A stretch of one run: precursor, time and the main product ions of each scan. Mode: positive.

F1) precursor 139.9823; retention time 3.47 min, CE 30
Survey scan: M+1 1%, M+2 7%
61.1673	11
67.7719	12
70.9608	16
84.1999	10
97.4257	11
116.9659	100
136.7991	14
139.9822	43

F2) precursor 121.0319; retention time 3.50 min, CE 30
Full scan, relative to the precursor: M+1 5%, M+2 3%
70.2357	91
86.0434	86
104.5250	100
105.0298	94

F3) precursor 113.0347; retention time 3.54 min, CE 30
53.7365	72
72.4626	72
75.1150	86
87.8376	69
96.8147	68
97.4263	100
99.5225	72

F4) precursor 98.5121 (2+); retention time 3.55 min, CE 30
53.0392	8
55.0548	10
55.9349	6
56.9428	10
57.9353	18
69.0337	6
70.0655	18
70.2974	7
71.0496	7
72.9376	19
79.0543	23
81.0701	100
87.0041	29
88.0043	8
90.9478	9
97.0096	11
98.5118	5
113.9636	18
116.9947	7
131.9739	11
133.9751	7
154.9901	5

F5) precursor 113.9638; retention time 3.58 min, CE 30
61.5720	65
69.7230	100
97.4250	67
110.2254	56

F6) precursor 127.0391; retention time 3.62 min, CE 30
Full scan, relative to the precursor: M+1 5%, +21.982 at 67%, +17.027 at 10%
91.2975	96
93.8388	100
122.7096	98

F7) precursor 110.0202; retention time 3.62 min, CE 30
56.5901	47
61.4850	50
69.2818	100
75.1241	47
79.9973	41
81.6667	42
83.3858	45
86.9104	45
87.4769	41
97.4263	72

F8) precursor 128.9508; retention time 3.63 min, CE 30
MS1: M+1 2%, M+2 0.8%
53.3334	79
94.3226	80
97.4269	100
97.6382	92

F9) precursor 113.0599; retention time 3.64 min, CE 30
107.1306	100

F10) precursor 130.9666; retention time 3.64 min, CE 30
63.4972	73
68.8288	73
70.9615	100
84.2981	75
109.2359	87
110.1330	78
110.8916	92
113.5171	90
122.3178	87
126.7742	77

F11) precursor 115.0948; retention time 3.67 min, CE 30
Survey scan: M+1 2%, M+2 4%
69.5606	100
70.9667	48
88.3214	41
108.9892	44

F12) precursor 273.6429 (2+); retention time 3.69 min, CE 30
61.4331	15
70.0657	27
85.0839	16
86.0967	100
87.4380	16
93.8514	17
99.0554	47
116.0705	23
132.0808	31
157.1338	88
170.0602	20
175.1188	25
180.0509	18
185.1284	32
187.0867	32
230.1299	36
272.1369	30
289.1618	56
475.2384	36
476.8592	18
500.5284	18
507.8687	17

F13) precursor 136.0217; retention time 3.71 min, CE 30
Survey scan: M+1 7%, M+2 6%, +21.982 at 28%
51.4888	43
59.9628	37
62.8460	38
64.2339	40
89.7042	42
92.5505	44
103.4650	47
106.4904	38
136.0219	100

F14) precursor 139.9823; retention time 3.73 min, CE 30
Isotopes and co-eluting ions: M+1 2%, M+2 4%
63.7182	26
70.9610	33
116.9662	100
139.9824	83

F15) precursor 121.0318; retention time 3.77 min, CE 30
54.2343	20
67.9457	36
67.9497	100
72.6541	20
97.4240	66

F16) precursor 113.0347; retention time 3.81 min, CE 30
59.2075	84
64.8731	89
83.9558	100
103.2793	91

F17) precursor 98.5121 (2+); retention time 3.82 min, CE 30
53.0393	5
55.0549	14
56.9429	7
57.0340	6
57.9354	20
70.0657	16
71.0496	6
72.9376	16
79.0546	24
81.0702	100
87.0042	26
88.0045	14
90.9477	5
97.0096	17
98.5118	6
113.9636	24
116.9724	7
116.9952	7
117.2108	5
131.9743	14
140.0097	5
145.6778	5

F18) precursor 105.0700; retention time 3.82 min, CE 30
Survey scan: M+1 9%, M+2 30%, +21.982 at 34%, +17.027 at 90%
91.4157	100

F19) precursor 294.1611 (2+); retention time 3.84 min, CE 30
68.5629	20
70.0657	20
81.0339	8
81.0452	8
85.0287	18
86.0967	22
95.0607	10
97.4243	8
110.0710	22
124.0872	9
138.0551	11
152.0817	31
156.1140	8
175.1187	24
213.1348	11
234.1402	100
234.6417	22
252.1400	19
267.1461	15
276.1507	35
276.6508	12
288.2035	39

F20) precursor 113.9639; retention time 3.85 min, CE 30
69.7234	100
104.4426	65

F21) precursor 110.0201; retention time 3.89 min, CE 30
58.8156	82
70.4025	88
74.4097	68
89.9076	77
93.3247	82
97.4238	100
103.3736	68

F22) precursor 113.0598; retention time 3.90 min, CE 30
63.1115	84
81.6579	89
97.4248	100

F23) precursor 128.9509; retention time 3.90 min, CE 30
70.4519	100
71.2066	75
73.1487	79
88.0498	69
104.3527	73
117.1806	67

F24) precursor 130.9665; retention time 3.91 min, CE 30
55.2292	69
70.4736	100
96.2657	69
109.5695	68
111.7478	77
112.2371	62

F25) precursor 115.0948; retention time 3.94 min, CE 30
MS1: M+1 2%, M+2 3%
50.3730	37
69.5598	100
97.4231	54
99.4975	42
111.5019	41

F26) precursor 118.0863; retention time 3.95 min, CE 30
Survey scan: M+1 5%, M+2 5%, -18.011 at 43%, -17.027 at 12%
62.1557	100

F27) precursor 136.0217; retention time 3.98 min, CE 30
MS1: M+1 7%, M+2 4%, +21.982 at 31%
53.0288	39
67.2316	41
69.6510	66
96.3885	39
99.1749	42
136.0218	100

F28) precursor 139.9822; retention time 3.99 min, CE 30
67.0369	19
80.9453	33
116.9660	100
139.9818	70

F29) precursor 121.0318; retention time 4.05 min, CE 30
58.5255	81
65.1680	91
65.5340	91
69.8067	90
70.6013	100
94.0502	91
96.2225	85

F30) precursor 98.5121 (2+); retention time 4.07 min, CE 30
53.0393	10
55.0548	15
56.9430	8
57.9354	19
69.0343	7
70.0657	11
71.0498	8
72.9376	28
79.0546	24
81.0702	100
83.9491	6
87.0042	36
88.0042	11
90.9479	11
97.0095	8
113.9639	20
115.9639	11
116.9960	7
120.2057	6
131.9743	12
133.9743	7

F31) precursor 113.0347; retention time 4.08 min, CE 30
58.0891	91
64.9053	92
92.4344	100

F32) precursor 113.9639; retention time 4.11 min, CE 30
50.2664	25
54.9601	23
57.2722	17
60.2420	21
68.1720	100
71.1540	19
77.3854	20
97.4208	25
97.4265	56
104.8544	24

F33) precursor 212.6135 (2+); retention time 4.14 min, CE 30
69.0704	22
70.0656	69
72.0812	14
74.0604	8
76.0398	16
80.7399	7
84.0810	14
86.0966	19
88.0757	21
97.4254	7
98.0963	26
110.0712	100
116.0705	58
122.0712	7
122.0967	7
144.1019	77
145.1045	9
156.0763	8
161.5793	16
166.0609	13
235.1194	37
253.1295	15

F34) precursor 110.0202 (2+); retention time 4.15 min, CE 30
56.5423	54
58.9753	61
59.5626	50
70.4008	100
138.8397	56
160.5458	53
186.4390	70
192.5609	58

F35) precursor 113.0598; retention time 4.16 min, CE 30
70.4507	100
73.2212	62
75.3475	77
77.9143	60

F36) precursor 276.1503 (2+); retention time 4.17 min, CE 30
69.0342	28
81.0340	11
84.0448	21
84.0810	95
85.0286	100
86.0966	54
97.0286	46
97.4244	11
103.0389	14
107.0490	11
126.0550	11
127.0393	33
129.1024	39
130.0863	48
147.1127	77
197.1295	11
207.1232	19
225.1242	13
234.1301	41
234.6300	16
371.2304	52
389.2392	35

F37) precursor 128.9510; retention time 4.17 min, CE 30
52.1611	91
67.4575	91
69.4278	97
73.0447	91
76.2474	89
110.4832	100
122.3657	99

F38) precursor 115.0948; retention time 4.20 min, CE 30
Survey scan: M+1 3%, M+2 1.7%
62.1041	85
63.9187	91
95.7783	92
111.2394	100
112.6373	84

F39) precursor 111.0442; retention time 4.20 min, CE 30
52.9679	100
56.9541	93
59.5940	90

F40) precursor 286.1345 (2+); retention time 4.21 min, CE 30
68.8157	23
69.0340	30
70.0656	18
84.0810	100
85.0286	100
87.0441	12
97.0286	19
97.4260	19
116.0706	28
120.0809	65
127.0394	32
129.1026	38
130.0862	42
144.1021	41
147.1127	41
162.0914	18
205.1083	14
226.1133	14
244.1132	23
262.1400	31
268.1239	21
409.2106	42

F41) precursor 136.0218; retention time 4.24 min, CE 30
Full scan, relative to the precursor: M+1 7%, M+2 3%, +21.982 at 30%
56.1783	26
58.5693	31
61.2171	30
65.0397	31
67.1058	30
67.1799	26
69.6506	55
69.6537	31
91.6455	31
107.6145	28
119.7915	35
136.0218	100

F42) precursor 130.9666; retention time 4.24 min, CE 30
55.5892	29
63.2869	27
63.7017	27
65.1029	27
68.4766	100
68.4804	58
82.0499	25
97.4262	60
120.5032	32

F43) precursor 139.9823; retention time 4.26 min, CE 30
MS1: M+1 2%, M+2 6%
57.9145	15
64.1011	18
70.6126	18
116.9661	100
117.7249	17
139.9821	61

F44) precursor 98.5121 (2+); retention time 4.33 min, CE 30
55.0549	16
56.9429	9
57.9354	21
68.6460	12
68.6500	17
70.0656	19
71.0497	14
72.9377	24
79.0547	34
81.0701	100
83.7757	6
87.0042	36
88.0042	7
92.6993	6
93.4025	6
96.0098	5
97.0096	14
98.5117	6
113.9637	26
115.9640	13
131.9743	14
183.9241	5

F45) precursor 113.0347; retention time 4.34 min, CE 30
51.2167	31
59.2490	31
59.7594	34
61.5773	35
65.4505	31
68.7005	100
73.6955	38
87.4118	32
97.4218	44
97.4272	63

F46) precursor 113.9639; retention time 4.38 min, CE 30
53.2101	29
54.1926	31
69.0787	100
97.4256	57

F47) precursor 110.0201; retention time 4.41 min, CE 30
54.5865	100

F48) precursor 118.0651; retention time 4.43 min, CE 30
51.9252	90
56.0421	100
70.8398	84

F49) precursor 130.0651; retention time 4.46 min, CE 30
57.7822	83
62.8185	76
63.6548	84
117.6375	100
126.7006	87

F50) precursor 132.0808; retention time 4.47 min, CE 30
50.3032	26
50.9465	27
56.2216	28
68.7945	100
86.0967	29
92.4445	28
97.4259	67

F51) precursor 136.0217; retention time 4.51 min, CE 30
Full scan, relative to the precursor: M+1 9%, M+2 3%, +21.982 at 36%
54.7413	41
63.7269	33
90.3861	34
136.0216	100

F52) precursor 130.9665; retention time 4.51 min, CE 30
57.2499	77
60.1681	72
64.8187	82
70.5411	76
70.5443	100
80.9250	82
120.6715	78

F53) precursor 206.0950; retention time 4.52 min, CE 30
118.0653	2
119.0685	6
133.0842	4
145.0842	10
146.0600	15
147.0634	54
160.0952	7
171.0635	4
188.0706	3
189.0738	100
190.0762	3

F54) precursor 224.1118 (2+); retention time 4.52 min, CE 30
57.0341	42
58.0657	17
58.9956	36
60.0814	26
79.0545	13
85.0285	100
86.9900	49
93.0699	36
105.0005	33
109.0648	14
120.0114	10
121.0647	29
122.0266	9
144.1019	10
165.0546	66
165.0910	14
170.5821	17
200.9722	16
207.1130	28
211.0970	17
270.1698	50
326.1962	30

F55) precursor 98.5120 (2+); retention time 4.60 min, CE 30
53.0392	10
55.0549	10
57.0341	8
57.9354	16
60.9196	6
62.2817	6
68.6486	26
70.0655	10
71.0497	10
72.9376	20
74.3077	5
79.0544	23
81.0701	100
87.0042	47
88.0042	7
90.9476	12
97.0097	13
113.9638	25
115.9639	8
131.9741	11
133.9749	9
188.1652	5

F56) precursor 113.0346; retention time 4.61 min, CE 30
69.5594	99
70.0834	58
97.4238	100
99.6384	61

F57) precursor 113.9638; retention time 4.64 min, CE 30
53.1295	33
53.2697	36
68.6418	100
74.3685	32
82.2329	35
97.4243	65

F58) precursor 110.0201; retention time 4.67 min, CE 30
54.2958	20
59.8402	22
68.4787	100
73.4022	23
86.5253	22
97.3314	27
97.4264	49

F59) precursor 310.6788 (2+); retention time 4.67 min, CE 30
69.0341	18
70.0656	70
81.0338	32
84.0448	10
84.0810	35
85.0288	38
86.0967	21
88.8548	9
89.0599	11
103.0390	25
116.0706	100
127.0388	18
129.1022	42
184.0965	11
229.1550	10
230.1510	16
250.6571	13
261.6498	10
268.6570	33
292.6699	9
325.2190	10
343.2345	20

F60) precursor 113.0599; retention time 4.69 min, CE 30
69.1153	62
69.1185	100
69.8742	49
70.2533	51
74.2233	44
102.0826	54
103.5324	48

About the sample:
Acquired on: Thermo Scientific Q Exactive Plus
Accession: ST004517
